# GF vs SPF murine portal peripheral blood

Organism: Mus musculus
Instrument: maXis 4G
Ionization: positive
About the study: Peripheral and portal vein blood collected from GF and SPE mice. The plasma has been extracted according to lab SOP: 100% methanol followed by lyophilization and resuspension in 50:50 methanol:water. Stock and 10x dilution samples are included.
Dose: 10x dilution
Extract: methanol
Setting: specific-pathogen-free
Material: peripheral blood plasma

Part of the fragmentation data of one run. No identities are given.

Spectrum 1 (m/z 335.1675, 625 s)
>30%: m/z 83.0897	85.0668	91.0561	95.0866	97.0999	100.0781	127.0760	137.1348	139.1107	185.0114	199.0023	208.9418	212.2045	237.1094	240.2313	268.2665	268.8907	303.3125	319.3041	321.3134	333.2053	335.1661

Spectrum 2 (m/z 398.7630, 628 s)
>30%: m/z 337.2045	338.3432
10-30%: m/z 83.0878	95.0836	123.0406	124.9971	156.0199	163.0315	193.0870	223.1219	259.9508	268.1624	275.1744	275.9069	295.1595	343.2235	347.1481	359.1723	367.2689	368.2646	378.0066	379.3072

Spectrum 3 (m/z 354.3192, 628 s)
>30%: m/z 313.2939	331.3026	354.3201
10-30%: m/z 75.0263	77.0057	113.0829	332.3090
<10%: m/z 87.0271	89.0445	95.0156	99.0633	100.0543	117.0745	129.0780	131.0888	137.0591	147.0822	201.0827	264.2657	314.2935	331.9113	350.3207

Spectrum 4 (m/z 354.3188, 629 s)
>30%: m/z 331.3027	332.3048	354.3197
10-30%: m/z 75.0276	77.0061	111.0628	131.0914	313.2958	349.3141
<10%: m/z 97.1023	99.0626	107.0517	117.0740	127.0949	129.0743	132.0924	139.1523	147.0809	209.0795	211.7996	229.1999	350.3189

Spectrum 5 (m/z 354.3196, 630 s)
>30%: m/z 313.2945	331.3030	354.3193
10-30%: m/z 77.0068	99.0629	113.0790	131.0878	184.0732	314.2996	332.3054
<10%: m/z 83.0858	107.0515	127.0957	129.0752	135.0832	147.0817	230.1382	295.2841	333.3108	335.2947	349.3154	352.3637

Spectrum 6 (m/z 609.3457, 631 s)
>30%: m/z 609.3482
<10%: m/z 97.0687	115.0766	155.1030	162.9573	165.1063	175.1328	184.9928	202.0390	223.1185	253.1022	253.1355	262.0457	309.9859	329.1551	371.0971	390.2972	442.9682	542.7521	565.2650	575.5298	603.2670

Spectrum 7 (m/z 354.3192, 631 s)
>30%: m/z 331.3042	354.3224
10-30%: m/z 131.0908	313.2913	314.2968	332.3031	349.3192
<10%: m/z 75.0287	77.0058	89.0444	95.0175	99.0631	101.0434	117.0748	123.0800	129.0742	132.0919	147.0831	148.0832	184.0755	295.2813	350.3153

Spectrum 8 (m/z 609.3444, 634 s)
>30%: m/z 609.3428
10-30%: m/z 607.3296
<10%: m/z 80.0557	82.9417	98.9204	123.0772	162.9498	205.0479	279.9662	283.1171	297.1875	337.1193	341.1915	350.1928	360.1740	367.1371	369.2040	393.3065	409.2653	499.8166	603.4130	607.4629

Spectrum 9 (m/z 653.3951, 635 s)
>30%: m/z 80.9489	89.0629	113.0793	117.0883	123.0833	184.0738	195.0953	235.1711	282.9314	310.1340	330.1536	399.2310	417.7041	452.2993	477.2253	486.2430	506.3734	579.3539	589.2675	592.7349	635.4700	650.9431

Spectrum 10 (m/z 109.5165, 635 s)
>30%: m/z 87.0051	96.0103
10-30%: m/z 78.0001	86.0075	97.0096
<10%: m/z 79.0022	79.9963	88.0050	88.0265	88.9535	95.0125	96.1159	97.9986	98.0142	99.0154	99.9490	105.0135	106.0148	107.0163

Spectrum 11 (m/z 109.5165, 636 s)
>30%: m/z 87.0053	96.0104
10-30%: m/z 88.0065	105.0156
<10%: m/z 77.9989	79.0167	80.9433	82.9971	83.9980	86.0071	87.9722	90.9038	90.9470	92.9313	95.0134	96.1279	97.0097	98.0123	99.0113	104.0122	106.0154

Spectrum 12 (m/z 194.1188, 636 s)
>30%: m/z 135.0464	194.1178
10-30%: m/z 107.9615	117.0364	125.0988	136.0467	150.0885
<10%: m/z 111.9297	151.9527	154.0216	169.9525

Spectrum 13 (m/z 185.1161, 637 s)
>30%: m/z 185.1150
10-30%: m/z 77.0083	113.9681	117.9831	124.0870	125.9615	135.9833	141.9527	142.9960	143.9638	145.0990	157.9726	161.9329	179.9792
<10%: m/z 101.9878	114.9591	123.9746	136.9277	136.9617	146.0593	163.9657	165.1112

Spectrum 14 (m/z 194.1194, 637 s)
>30%: m/z 194.1194
10-30%: m/z 125.1358	135.0470	144.0328	190.9819
<10%: m/z 100.9744	107.0509	126.0746	140.9510	151.9556	154.9675	164.9879	169.9661	170.9423	170.9659

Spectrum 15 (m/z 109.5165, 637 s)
>30%: m/z 78.0002	87.0056	96.0101	97.0097
10-30%: m/z 99.0141
<10%: m/z 78.9984	82.9974	86.0050	87.1240	88.0049	93.0003	98.0137	106.0113	107.0168

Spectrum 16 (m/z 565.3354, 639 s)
>30%: m/z 337.2092	565.3307
10-30%: m/z 144.0414	179.9708	181.0829	185.0827	196.0698	232.0068	233.0031	267.2700	268.1119	269.1916	282.2830	283.2719	319.1915	337.1593	369.2173	412.2822	422.2413	528.3849	563.2807	563.4937

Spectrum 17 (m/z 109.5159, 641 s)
>30%: m/z 77.9995	87.0050	88.0046	96.0103
10-30%: m/z 86.0074	98.0143	106.0154
<10%: m/z 78.0864	78.9996	80.9410	82.9407	82.9971	83.9993	86.9809	88.0673	95.0125	97.0124	97.9471	99.0153	99.9473	104.0171	105.0149

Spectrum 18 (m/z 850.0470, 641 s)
>30%: m/z 184.0760	807.9972
10-30%: m/z 183.9542	675.9909	809.0090
<10%: m/z 123.0371	123.0813	137.0394	137.0607	158.9976	185.9445	238.9505	244.9303	273.8910	319.9305	398.1565	543.9298	581.0529	676.9065	780.3513	846.6101	847.0357

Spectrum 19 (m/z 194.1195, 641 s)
>30%: m/z 135.0451	194.1202
10-30%: m/z 83.9309	107.0533	125.9650	151.9504	153.9584	169.9609
<10%: m/z 107.9624	123.9660	158.9691	160.1073	171.9572	172.9753	191.0022

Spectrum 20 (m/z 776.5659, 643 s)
>30%: m/z 184.0735	693.9797	776.5652
10-30%: m/z 146.9786	246.9183	392.2888	597.4877	694.0192	694.9857	736.0431
<10%: m/z 79.0564	107.0728	107.0900	123.0441	199.0940	205.1480	381.1194	385.2506	411.9290	441.2494	756.5450	774.5617

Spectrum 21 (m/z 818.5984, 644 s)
>30%: m/z 184.0742
10-30%: m/z 818.6002
<10%: m/z 101.0564	146.9826	155.0469	185.0785	186.0822	221.0369	332.2152	334.9300	427.2249	443.2482	445.2863	461.2351	475.2461	479.2033	512.8275	522.3230	726.6135	800.5865	806.5714	814.5708

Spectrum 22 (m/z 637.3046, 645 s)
>30%: m/z 637.3027
10-30%: m/z 305.2466	393.0840	470.7177	581.2534	582.2449
<10%: m/z 80.0542	99.1176	125.0992	147.1154	165.0887	295.1555	298.1372	317.1196	337.0157	399.1640	399.1981	423.7625	572.3644	601.5140	634.1550	635.1493

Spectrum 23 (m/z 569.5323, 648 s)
>30%: m/z 569.5309
<10%: m/z 86.0972	109.1035	113.0801	123.0429	123.1202	135.1182	154.1149	197.0801	209.0757	315.1918	317.2531	318.2505	331.2645	331.3069	395.2178	506.2776	536.9946	566.3296	567.3011	567.3442	567.5066

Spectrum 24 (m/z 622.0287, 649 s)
>30%: m/z 622.0288
10-30%: m/z 540.0063
<10%: m/z 225.9313	227.9234	228.9135	245.9358	246.9208	248.9224	265.9501	267.9407	269.9380	274.9317	287.9469	288.9339	289.9411	290.9287	331.9574	413.9783	475.9957	477.9905	541.0073	558.0189

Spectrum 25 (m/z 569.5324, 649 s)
>30%: m/z 569.5312
<10%: m/z 93.0396	93.0555	95.0847	97.1024	111.1182	117.0386	129.0751	137.1329	148.1237	165.1763	211.0870	253.1472	313.2917	331.2713	331.7663	452.7628	536.9922	551.5246	566.3505	567.2298	567.3116

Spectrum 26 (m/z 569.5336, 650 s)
>30%: m/z 569.5306
10-30%: m/z 567.3364
<10%: m/z 108.0618	165.1258	193.1679	197.0784	214.2279	237.2176	252.0707	253.1456	275.1388	283.2738	313.2903	317.9359	337.1778	403.1844	405.3804	407.7370	488.1395	537.0029	551.5262	553.5235

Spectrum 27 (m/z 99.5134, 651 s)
>30%: m/z 87.0049	88.0051	96.0096	97.0100	98.0080
10-30%: m/z 78.9999	89.0021	90.0354

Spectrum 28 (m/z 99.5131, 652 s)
>30%: m/z 88.0036	96.0075	97.0107	98.0070
10-30%: m/z 82.9955	87.0057

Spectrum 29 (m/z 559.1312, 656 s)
>30%: m/z 559.1324
10-30%: m/z 223.0633	374.1046
<10%: m/z 165.0896	166.9761	167.1079	189.9646	195.0683	202.1647	207.0292	209.0896	253.1112	271.1479	287.0099	299.0800	301.0583	357.0719	372.1126	373.0983	402.2720	466.2408	550.9282

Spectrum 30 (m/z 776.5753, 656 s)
>30%: m/z 184.0745	776.5719
10-30%: m/z 385.2706	693.9870
<10%: m/z 109.1037	111.1179	153.0936	185.0783	193.0802	225.9291	237.1479	312.3173	360.7568	392.2826	468.4712	497.0908	575.4948	721.4893	736.0309	757.5555	773.5497	774.5699

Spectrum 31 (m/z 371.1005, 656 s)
>30%: m/z 129.0539	266.9962	268.9809	299.0593	355.0721
10-30%: m/z 91.0582	91.0817	101.0625	109.0714	111.0462	130.0602	147.0618	148.0635	207.1378	250.9674	281.0532	285.0119	285.9981	327.0366	356.0739	368.2954	369.1205

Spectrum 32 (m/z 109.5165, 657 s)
>30%: m/z 87.0043	88.0064	96.0102	97.0115	98.0136
10-30%: m/z 77.9998	78.9993	82.9987	83.9996	95.0062	99.0181	106.0128
<10%: m/z 80.9410	89.9526	100.9595

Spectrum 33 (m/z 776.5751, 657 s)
>30%: m/z 184.0741	776.5842
10-30%: m/z 146.9795	185.0781	385.2750	693.9968	774.5697
<10%: m/z 95.0893	124.9989	158.0912	172.9924	219.0652	241.1035	266.9980	392.2866	445.1245	598.4789	687.6713	736.0456	747.6701	773.5613	774.5300

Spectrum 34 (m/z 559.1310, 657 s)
>30%: m/z 559.1304
<10%: m/z 89.0605	121.0672	195.0933	207.0303	223.0710	225.0574	265.1119	272.9450	277.2160	293.2886	295.0811	301.0683	336.1514	344.9642	360.9991	373.1004	373.1157	374.0900	403.7714	499.4879	514.7283

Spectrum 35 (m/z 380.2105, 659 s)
>30%: m/z 143.0020	185.0094	189.0043	337.1767	339.1838	340.1836	355.1915	357.1947	359.1900
10-30%: m/z 140.9846	153.0225	156.9756	167.0375	171.0006	172.9923	174.9922	199.0029	199.0275	203.0197	215.0225	356.1934	358.2051

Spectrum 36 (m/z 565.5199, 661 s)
>30%: m/z 112.9884	113.1297	115.0776	123.0865	137.0589	163.1475	165.1241	181.0865	184.0699	195.1836	197.1037	227.1054	265.2574	266.2453	283.0193	283.2693	305.0977	339.9160	432.7068	478.3325	563.2787	563.4186

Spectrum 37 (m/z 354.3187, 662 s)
>30%: m/z 331.3058	354.3177
10-30%: m/z 313.2916	332.3069
<10%: m/z 77.0048	89.0409	93.0367	99.0626	101.0390	111.1190	113.0790	117.0737	131.0889	145.1057	147.0863	223.1053	295.2788	296.2848	308.9088	311.2690	314.2929	349.3135

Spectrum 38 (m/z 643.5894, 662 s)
>30%: m/z 121.0157	137.0084	643.5961
10-30%: m/z 99.0804	123.0086	153.0023	162.0489	169.0295	174.1131	206.1354	223.0666	244.0852	247.0776	255.1191	317.1183	329.1635	335.2131	386.8020	545.2734	641.3353	641.4323	641.9229

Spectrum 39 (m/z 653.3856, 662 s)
>30%: m/z 653.3843
10-30%: m/z 119.0832	165.0551	199.1467	256.8222	285.1443	357.1515	377.1791	415.9507	432.2942	434.2816	500.1481	651.6146
<10%: m/z 80.9502	236.0060	287.1473	315.0851	337.0898	340.0853	365.2197	375.1779	489.7289

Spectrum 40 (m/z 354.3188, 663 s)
>30%: m/z 313.2909	331.3050	354.3189
10-30%: m/z 117.0717	314.2948	332.3066	349.3122
<10%: m/z 75.0273	77.0065	79.0227	95.0155	99.0647	113.0775	127.1022	131.0884	135.0851	147.0865	153.1637	161.1010	175.1144	295.2802	352.3460

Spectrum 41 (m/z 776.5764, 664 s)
>30%: m/z 184.0739
10-30%: m/z 146.9822	693.9950
<10%: m/z 79.0556	123.0394	145.0171	274.0458	329.1681	367.1732	385.2754	409.9524	431.0426	463.2591	476.9333	597.4924	736.0361	756.4696	756.5643	758.5626	773.1514	774.5719	776.5836

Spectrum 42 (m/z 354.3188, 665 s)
>30%: m/z 331.3018	354.3181
10-30%: m/z 75.0275	77.0065	99.0634	117.0733	131.0887	135.0836	313.2939	332.3042
<10%: m/z 85.1005	95.0172	101.0417	103.0592	121.0691	127.0952	129.0716	293.2594	295.2813	296.2903	314.3040	349.3104

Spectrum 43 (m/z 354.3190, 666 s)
>30%: m/z 313.2926	331.3018	354.3219
10-30%: m/z 75.0271	95.0183	99.0639	117.0745	131.0907	314.2872	332.3046	349.3136
<10%: m/z 83.0880	97.1017	113.0800	129.0797	132.0919	135.0865	147.0910	295.2826	310.9043	311.1113	333.3015

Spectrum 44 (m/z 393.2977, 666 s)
>30%: m/z 393.2967
10-30%: m/z 353.2840
<10%: m/z 121.0645	123.0824	169.9637	198.8642	205.0134	221.1197	223.0912	246.1596	263.1287	319.1814	319.9943	321.1593	331.1742	344.2665	345.2358	349.1944	350.2888	354.3000	358.0148	378.0784

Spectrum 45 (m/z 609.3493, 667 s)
>30%: m/z 609.3513
10-30%: m/z 607.3253
<10%: m/z 128.9542	135.0779	137.0314	161.9871	184.0745	197.0783	221.0944	237.1122	242.1608	256.2348	286.0082	287.1380	327.1432	355.2050	363.1826	413.0985	432.1083	473.4055	547.2465	553.2657

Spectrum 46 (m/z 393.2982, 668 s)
>30%: m/z 393.2957
10-30%: m/z 353.2861
<10%: m/z 81.0726	119.0907	163.0415	169.0456	198.0797	208.9739	211.0768	213.0963	221.1506	289.1457	299.1284	333.1330	335.7246	349.1829	354.2926	369.2479	369.2822	374.1538	388.2039	391.2516

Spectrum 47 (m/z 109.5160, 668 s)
>30%: m/z 78.0001	79.0027	88.0049	96.0107	97.0111	106.0147
10-30%: m/z 86.0071	87.0040	97.1228	98.0149	99.0154	105.0169
<10%: m/z 80.9397	87.0940	89.0075

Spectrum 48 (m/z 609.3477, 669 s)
>30%: m/z 609.3438
10-30%: m/z 355.0683	606.4457
<10%: m/z 113.0617	153.1634	173.1133	184.0690	206.9252	237.1169	259.1576	262.8581	267.0911	281.1553	289.1438	295.1334	331.3016	376.1791	421.2848	434.1941	505.2341	574.5629	588.7463

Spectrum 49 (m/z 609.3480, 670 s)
>30%: m/z 609.3412
10-30%: m/z 607.3313
<10%: m/z 117.0960	193.9975	207.0276	221.0126	221.1478	221.8434	223.0638	255.1238	301.2160	306.8121	357.0781	406.3357	413.8787	429.0648	489.2966	505.1866	506.3873	565.1472	605.9951	607.2847

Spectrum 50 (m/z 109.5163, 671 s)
>30%: m/z 78.9992	87.0044	88.0054	97.0111
10-30%: m/z 80.9403	82.9395	96.0099	98.0137
<10%: m/z 77.9993	93.0416	104.0178	107.0247

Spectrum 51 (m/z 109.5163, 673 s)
>30%: m/z 88.0054	106.0147
10-30%: m/z 80.9405	87.0031	96.0118	97.0107	97.9997
<10%: m/z 77.9427	81.0697	82.9970	99.9465	107.0124

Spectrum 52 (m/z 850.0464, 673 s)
>30%: m/z 807.9983
10-30%: m/z 184.0680	472.9716	502.3264	809.0051	850.0472
<10%: m/z 250.9072	265.2740	296.9801	299.9244	346.0592	367.1738	379.1801	440.9295	442.4825	451.9477	478.3298	543.2076	556.7795	665.5117	808.0964	814.4984

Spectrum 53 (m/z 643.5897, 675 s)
>30%: m/z 121.0147	155.0216	171.0183	643.5842
10-30%: m/z 120.9940	138.0083	153.0024	157.9979	215.0997	262.9064	263.1658	329.1468	332.2848	352.1811	391.3026	453.2282	465.1388	469.1807	627.5841	640.2115	641.0544	641.3179

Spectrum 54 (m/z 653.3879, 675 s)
>30%: m/z 653.3879
10-30%: m/z 149.0974	174.9943	184.0742	194.0816	206.0941	327.1458	394.2925	566.7032	651.4342
<10%: m/z 80.9480	97.0260	225.0821	246.0651	251.1160	368.1771	370.2002	472.2358	479.3301	560.3868	571.0403	651.3672

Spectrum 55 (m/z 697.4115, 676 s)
>30%: m/z 697.4177
10-30%: m/z 102.0665	123.0825	207.1358	249.1237	465.2394	581.7204
<10%: m/z 179.1081	187.0080	191.1276	211.0946	215.1277	255.1196	344.8906	383.1313	413.0754	454.2774	513.1797	530.4008	554.9616	619.4956	694.6383

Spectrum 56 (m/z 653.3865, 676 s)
>30%: m/z 653.3868
10-30%: m/z 123.0418
<10%: m/z 101.0521	114.0696	159.0904	176.1158	178.1079	181.0338	189.1669	235.0323	242.9205	244.0450	277.1391	287.1679	293.8202	294.9718	377.3151	465.2458	505.0295	534.1522	551.8126	593.0418

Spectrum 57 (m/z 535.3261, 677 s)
>30%: m/z 535.3226
10-30%: m/z 93.0330	95.0070	123.0833	151.0729	179.0705	180.0068	209.0754	235.0399	265.2601	279.1528	281.2906	299.1332	323.1359	323.1882	349.1515	355.0704	401.8981	413.0139	450.9850	451.2022	515.4219

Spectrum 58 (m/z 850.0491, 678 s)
>30%: m/z 807.9999
10-30%: m/z 175.9866	184.0700	246.9188	808.9996	850.0522
<10%: m/z 162.9489	181.0813	185.1192	208.9961	209.0733	239.2033	245.9363	248.9174	313.1624	319.9332	355.0689	445.1228	478.3332	502.3205	543.9582	804.5716

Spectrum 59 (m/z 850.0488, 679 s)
>30%: m/z 807.9987
10-30%: m/z 184.0738	809.0073	809.9986
<10%: m/z 185.0720	227.0035	227.9243	228.9112	251.1172	265.8632	294.1407	371.9532	472.0519	477.7352	496.9957	565.4161	587.4996	675.9709	676.9928	749.3980	832.1905	848.5168

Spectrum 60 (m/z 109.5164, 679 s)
>30%: m/z 88.0051	97.0111	106.0160
10-30%: m/z 78.0001	87.0065	89.0023	96.0104	98.0159
<10%: m/z 78.9989	83.9979	97.0527	107.0237

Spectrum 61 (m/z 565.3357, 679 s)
>30%: m/z 565.3372
10-30%: m/z 563.2532
<10%: m/z 104.1043	111.0845	117.0729	125.0014	192.9843	211.0882	284.0182	293.1342	295.2289	297.1281	311.3019	321.0917	337.1977	388.8699	393.3127	433.2611	505.4170	525.4131	526.9100	562.3580

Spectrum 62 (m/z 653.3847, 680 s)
>30%: m/z 653.3851
10-30%: m/z 101.0618	184.0758	198.9978	248.0066	341.2907	353.1229	535.2910	633.6967
<10%: m/z 179.0649	182.1553	183.1599	196.9975	235.0986	254.1424	274.8449	375.1586	429.8839	437.2568	461.2410	557.1816	650.3271

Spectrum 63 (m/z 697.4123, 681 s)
>30%: m/z 697.4150
10-30%: m/z 355.0704	413.2219
<10%: m/z 89.0611	111.0366	172.9831	175.1339	196.8697	201.8734	294.1503	299.8449	303.9581	329.9616	339.1607	373.1997	419.1801	423.1960	437.1758	439.2038	472.7686	482.8027	626.1916
